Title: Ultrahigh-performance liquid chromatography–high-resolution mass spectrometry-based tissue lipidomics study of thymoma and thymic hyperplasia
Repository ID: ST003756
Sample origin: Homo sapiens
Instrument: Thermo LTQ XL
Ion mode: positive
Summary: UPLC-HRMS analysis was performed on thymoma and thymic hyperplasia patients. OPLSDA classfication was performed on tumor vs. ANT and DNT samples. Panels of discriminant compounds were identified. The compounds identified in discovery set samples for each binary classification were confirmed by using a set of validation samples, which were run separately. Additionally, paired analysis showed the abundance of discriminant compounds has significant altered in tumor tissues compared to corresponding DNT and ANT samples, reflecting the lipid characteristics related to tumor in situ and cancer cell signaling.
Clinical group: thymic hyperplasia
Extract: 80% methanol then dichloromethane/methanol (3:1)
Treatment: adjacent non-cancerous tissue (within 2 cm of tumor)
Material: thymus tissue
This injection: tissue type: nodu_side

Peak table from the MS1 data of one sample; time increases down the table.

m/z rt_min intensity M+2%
904.505 6.91 2.0e4 -
910.548 6.91 1.7e4 -
274.274 6.91 1.5e4 -
759.735 6.91 1.5e4 -
782.687 6.91 1.2e4 -
770.568 6.93 1.9e4 -
681.483 6.93 1.7e4 -
627.500 6.93 1.4e4 -
930.604 6.94 8.7e4 -
887.563 6.94 6.5e4 28
759.462 6.94 2.3e4 -
759.450 6.94 2.1e4 -
966.274 6.94 1.9e4 -
932.623 6.94 1.7e4 -
382.331 6.94 1.2e4 -
315.522 6.94 1.2e4 -
793.555 6.96 6.6e4 -
905.564 6.96 2.4e4 -
750.548 6.96 2.2e4 -
904.674 6.96 2.0e4 -
758.274 6.96 1.5e4 -
524.503 6.97 1.1e5 -
758.479 6.97 6.0e4 -
957.525 6.97 2.6e4 -
904.549 6.99 5.2e4 -
905.634 6.99 2.8e4 -
909.544 6.99 2.5e4 -
905.647 6.99 2.1e4 -
904.513 6.99 1.8e4 -
758.327 6.99 1.7e4 -
809.629 6.99 1.5e4 -
758.263 6.99 1.5e4 -
761.003 6.99 1.4e4 -
876.558 6.99 1.1e4 -
931.607 7.00 4.3e4 -
759.485 7.00 2.6e4 -
758.743 7.00 2.2e4 -
760.613 7.00 2.2e4 -
813.621 7.00 2.0e4 -
758.225 7.00 1.4e4 -
125.986 7.00 1.2e4 -
757.569 7.00 1.2e4 -
796.523 7.02 2.0e4 -
758.688 7.03 3.0e4 -
758.433 7.05 3.3e4 -
199.995 7.05 3.3e4 -
758.419 7.05 3.3e4 -
758.715 7.05 2.6e4 -
758.401 7.05 2.0e4 -
758.881 7.05 1.6e4 -
758.295 7.05 1.4e4 -
1141.908 7.05 1.3e4 -
198.120 7.06 5.1e4 -
758.673 7.06 4.7e4 -
799.972 7.06 2.0e4 -
760.519 7.06 1.8e4 -
766.645 7.06 1.6e4 -
766.499 7.06 1.2e4 -
760.637 7.06 1.2e4 -
758.343 7.08 1.5e4 -
758.818 7.08 1.5e4 -
833.588 7.08 1.2e4 -
759.490 7.09 1.6e4 -
718.573 7.09 1.3e4 -
703.607 7.09 1.2e4 -
784.631 7.11 6.6e4 -
758.766 7.11 2.3e4 -
751.536 7.11 2.3e4 -
758.751 7.11 2.1e4 -
786.556 7.11 2.1e4 -
784.393 7.11 1.9e4 -
758.735 7.11 1.4e4 -
191.646 7.11 1.4e4 -
618.386 7.11 1.2e4 -
788.556 7.11 1.2e4 -
748.503 7.12 1.6e4 -
429.436 7.14 2.4e4 -
822.538 7.14 2.3e4 -
794.557 7.14 2.0e4 -
784.828 7.14 1.9e4 -
966.225 7.14 1.9e4 -
704.596 7.14 1.6e4 -
784.333 7.14 1.5e4 -
241.559 7.14 1.2e4 -
199.986 7.14 1.1e4 -
196.149 7.15 3.8e4 -
199.990 7.15 3.4e4 -
785.663 7.15 2.4e4 -
721.576 7.15 1.8e4 -
717.543 7.15 1.5e4 -
844.624 7.15 1.2e4 -
198.124 7.18 5.1e4 -
784.689 7.18 4.4e4 -
784.490 7.18 3.6e4 -
784.458 7.18 1.9e4 -
784.656 7.19 7.3e4 -
784.670 7.19 4.0e4 -
758.658 7.19 2.9e4 -
759.506 7.19 2.2e4 -
429.444 7.19 2.2e4 -
196.399 7.19 2.1e4 -
966.241 7.19 2.0e4 -
785.506 7.19 2.0e4 -
749.618 7.19 1.5e4 -
627.487 7.19 1.3e4 -
784.537 7.21 9.3e4 15
758.526 7.21 8.1e4 -
784.643 7.21 6.9e4 -
784.519 7.21 6.1e4 24
199.992 7.21 3.8e4 -
784.508 7.21 3.3e4 -
784.701 7.21 2.6e4 -
799.959 7.21 2.2e4 -
778.537 7.21 2.2e4 -
764.535 7.21 2.1e4 -
810.551 7.21 1.8e4 -
716.495 7.21 1.4e4 -
618.396 7.21 1.3e4 -
928.589 7.21 1.1e4 -
241.563 7.21 1.1e4 -
758.626 7.22 5.8e4 -
198.118 7.22 5.2e4 -
785.646 7.22 3.4e4 -
841.566 7.22 2.0e4 -
878.573 7.22 1.5e4 -
818.565 7.22 1.4e4 -
809.609 7.24 2.3e4 -
706.611 7.24 1.6e4 -
804.548 7.24 1.1e4 -
810.628 7.25 5.2e4 -
198.115 7.25 3.6e4 -
758.496 7.25 2.5e4 -
782.538 7.25 1.9e4 -
758.720 7.25 1.5e4 -
816.572 7.25 1.4e4 -
250.956 7.25 1.3e4 -
810.515 7.25 1.2e4 -
904.617 7.27 2.3e4 -
795.596 7.27 1.9e4 -
759.630 7.27 1.3e4 -
758.769 7.27 1.2e4 -
748.576 7.28 9.9e4 -
815.550 7.28 2.3e4 -
736.527 7.28 2.2e4 -
712.527 7.28 1.4e4 -
833.586 7.28 1.3e4 -
732.608 7.28 1.1e4 -
614.176 7.30 1.8e4 -
758.689 7.30 1.6e4 -
735.563 7.30 1.3e4 -
705.570 7.30 1.2e4 -
693.562 7.31 4.9e4 -
820.608 7.31 1.5e4 -
601.482 7.31 1.3e4 -
760.510 7.31 1.1e4 -
784.691 7.33 2.3e4 -
758.479 7.33 2.1e4 -
429.431 7.33 1.7e4 -
358.367 7.33 1.2e4 -
177.034 7.34 6.1e4 -
198.115 7.34 4.0e4 -
784.538 7.34 2.6e4 -
810.674 7.34 1.4e4 -
814.610 7.34 1.3e4 -
601.495 7.36 1.3e4 -
384.338 7.36 1.2e4 -
429.404 7.37 1.0e5 -
167.013 7.39 4.8e4 -
338.333 7.39 1.3e4 -
758.645 7.39 1.3e4 -
801.559 7.39 1.2e4 -
780.632 7.39 1.1e4 -
525.506 7.39 1.1e4 -
807.636 7.39 1.1e4 -
785.555 7.40 3.0e4 -
406.328 7.40 2.3e4 -
384.337 7.40 1.1e4 -
199.996 7.42 2.7e4 -
769.621 7.42 2.1e4 -
758.517 7.42 1.9e4 -
810.538 7.42 1.3e4 -
886.629 7.43 1.0e5 15
743.601 7.43 5.3e4 -
800.556 7.43 2.5e4 -
720.578 7.43 1.5e4 -
771.599 7.45 9.0e4 -
748.548 7.45 1.4e4 -
742.509 7.46 3.6e4 -
702.588 7.46 2.1e4 -
768.521 7.46 2.1e4 -
794.533 7.46 1.6e4 -
192.150 7.46 1.3e4 -
768.698 7.46 1.2e4 -
794.640 7.48 5.1e4 -
784.544 7.48 4.5e4 -
794.563 7.48 3.8e4 -
769.560 7.48 3.4e4 -
199.998 7.48 2.5e4 -
795.634 7.49 2.8e4 -
185.646 7.49 2.4e4 -
429.422 7.49 2.1e4 -
795.578 7.49 1.9e4 -
966.191 7.49 1.6e4 -
791.571 7.49 1.5e4 -
799.976 7.49 1.5e4 -
721.645 7.49 1.1e4 -
764.556 7.50 3.2e4 -
780.530 7.50 1.6e4 -
743.513 7.50 1.5e4 -
815.562 7.50 1.5e4 -
832.561 7.50 1.3e4 -
768.618 7.52 4.9e4 -
788.572 7.52 1.7e4 -
888.567 7.52 1.4e4 -
198.654 7.52 1.4e4 -
822.624 7.53 3.2e4 -
742.657 7.53 2.0e4 -
816.585 7.53 2.0e4 50
742.689 7.53 1.5e4 -
742.677 7.53 1.5e4 -
810.520 7.53 1.4e4 -
788.511 7.53 1.3e4 -
768.681 7.53 1.2e4 -
742.530 7.56 4.4e4 -
742.519 7.56 3.2e4 -
768.646 7.56 1.8e4 -
794.540 7.56 1.7e4 -
742.625 7.58 3.6e4 -
791.552 7.58 2.8e4 -
768.655 7.58 2.2e4 -
784.639 7.58 2.1e4 -
794.676 7.58 2.0e4 -
794.658 7.58 2.0e4 -
794.550 7.58 1.9e4 -
429.426 7.58 1.8e4 -
818.566 7.58 1.2e4 -
338.329 7.58 1.1e4 -
522.523 7.59 7.1e4 -
171.149 7.59 3.1e4 -
199.992 7.59 2.6e4 -
788.583 7.59 1.6e4 -
785.628 7.59 1.5e4 -
758.507 7.59 1.3e4 -
788.603 7.59 1.2e4 -
794.645 7.61 2.4e4 -
799.965 7.61 1.8e4 -
966.204 7.61 1.4e4 -
712.527 7.61 1.2e4 -
122.096 7.61 1.2e4 -
187.126 7.61 1.2e4 -
199.994 7.62 3.3e4 -
238.144 7.62 2.7e4 -
810.553 7.62 1.5e4 -
603.514 7.62 1.3e4 -
198.118 7.64 4.2e4 -
705.576 7.64 2.5e4 -
854.581 7.64 1.9e4 -
810.533 7.64 1.4e4 -
814.612 7.64 1.1e4 -
810.627 7.65 3.8e4 -
724.483 7.65 3.7e4 -
785.568 7.65 2.1e4 -
759.542 7.65 1.7e4 -
724.432 7.65 1.6e4 -
840.494 7.65 1.1e4 -
810.566 7.67 3.9e4 -
724.499 7.68 9.6e4 -
724.564 7.68 7.9e4 -
725.566 7.68 3.7e4 -
724.451 7.68 2.8e4 -
810.641 7.68 2.8e4 -
724.611 7.68 2.2e4 -
758.525 7.68 1.8e4 -
707.517 7.68 1.7e4 -
855.576 7.68 1.4e4 -
724.633 7.68 1.3e4 -
724.422 7.68 1.2e4 -
618.365 7.68 1.2e4 -
758.646 7.68 1.1e4 -
861.617 7.70 4.7e4 -
724.573 7.70 3.7e4 -
724.601 7.70 2.5e4 -
724.459 7.70 1.8e4 -
603.488 7.70 1.8e4 -
539.522 7.70 1.6e4 -
548.539 7.70 1.1e4 -
837.600 7.71 2.5e4 -
181.134 7.71 2.3e4 -
429.421 7.71 1.9e4 -
382.331 7.71 1.8e4 -
811.632 7.73 1.9e4 -
966.193 7.73 1.8e4 -
747.511 7.73 1.4e4 -
750.510 7.74 4.2e4 -
750.498 7.74 1.7e4 -
304.300 7.74 1.6e4 -
714.588 7.74 1.5e4 -
860.614 7.76 8.9e4 -
198.119 7.76 5.1e4 -
674.511 7.76 3.5e4 -
724.472 7.76 3.4e4 -
762.541 7.76 3.2e4 -
724.622 7.76 2.0e4 -
750.604 7.76 1.7e4 -
733.531 7.76 1.5e4 -
725.592 7.76 1.4e4 -
810.651 7.76 1.3e4 -
680.427 7.76 1.2e4 -
836.634 7.77 4.1e4 -
746.509 7.77 3.5e4 -
750.590 7.77 1.4e4 -
784.611 7.79 3.0e4 -
810.566 7.79 2.7e4 -
764.572 7.79 2.4e4 -
338.333 7.79 1.6e4 -
125.986 7.79 1.5e4 -
603.502 7.79 1.4e4 -
187.638 7.79 1.2e4 -
724.488 7.80 2.6e4 -
551.306 7.80 1.5e4 -
772.529 7.80 1.5e4 -
495.229 7.80 1.4e4 -
1046.790 7.82 5.2e4 25
199.998 7.82 3.3e4 -
189.102 7.82 2.5e4 -
788.562 7.82 2.0e4 -
706.513 7.82 1.7e4 -
966.211 7.82 1.5e4 -
704.523 7.82 1.2e4 -
731.490 7.82 1.2e4 -
659.544 7.82 1.1e4 -
114.066 7.82 1.1e4 -
747.599 7.83 5.1e4 -
750.516 7.83 5.0e4 -
198.115 7.83 4.4e4 -
1000.786 7.83 1.4e4 -
750.579 7.85 3.9e4 -
744.626 7.85 3.4e4 -
930.604 7.85 2.9e4 -
680.511 7.85 2.5e4 -
732.531 7.85 1.6e4 -
744.655 7.85 1.5e4 -
794.644 7.85 1.4e4 -
582.508 7.86 6.5e4 -
862.630 7.86 5.8e4 18
607.378 7.86 2.6e4 -
100.735 7.86 1.8e4 -
685.434 7.86 1.8e4 -
846.635 7.86 1.4e4 -
186.150 7.86 1.2e4 -
611.185 7.87 3.1e4 -
781.555 7.87 2.1e4 -
750.483 7.87 1.5e4 -
282.279 7.87 1.2e4 -
551.314 7.87 1.2e4 -
144.101 7.87 1.1e4 -
199.995 7.89 2.7e4 -
806.603 7.89 2.0e4 -
763.530 7.89 1.4e4 -
613.179 7.89 1.2e4 -
658.540 7.90 1.8e4 -
429.421 7.90 1.7e4 -
887.633 7.90 1.4e4 -
250.956 7.90 1.3e4 -
966.190 7.90 1.3e4 -
759.542 7.90 1.1e4 -
618.364 7.90 1.1e4 -
495.223 7.90 1.1e4 -
719.606 7.92 1.0e5 13
100.512 7.92 8.7e4 -
780.552 7.92 3.4e4 -
724.564 7.92 2.9e4 -
184.170 7.92 1.4e4 -
771.650 7.92 1.2e4 -
311.013 7.93 3.0e4 -
174.160 7.93 2.7e4 -
406.328 7.93 2.7e4 -
228.196 7.93 1.9e4 -
730.537 7.93 1.4e4 -
412.377 7.93 1.3e4 -
764.558 7.93 1.2e4 -
608.523 7.95 7.6e4 -
100.623 7.95 2.7e4 -
684.554 7.95 2.1e4 -
770.653 7.95 1.4e4 -
422.302 7.95 1.3e4 -
770.641 7.96 2.6e4 -
887.563 7.96 2.0e4 -
338.341 7.98 5.8e4 -
770.576 7.98 2.1e4 -
116.143 7.98 1.7e4 -
889.577 7.98 1.2e4 -
1098.011 7.99 9.1e4 22
583.576 7.99 8.5e4 -
560.500 7.99 8.0e4 -
704.559 7.99 4.9e4 -
921.857 7.99 4.1e4 22
538.534 7.99 3.9e4 -
576.474 7.99 3.5e4 -
539.536 7.99 1.7e4 -
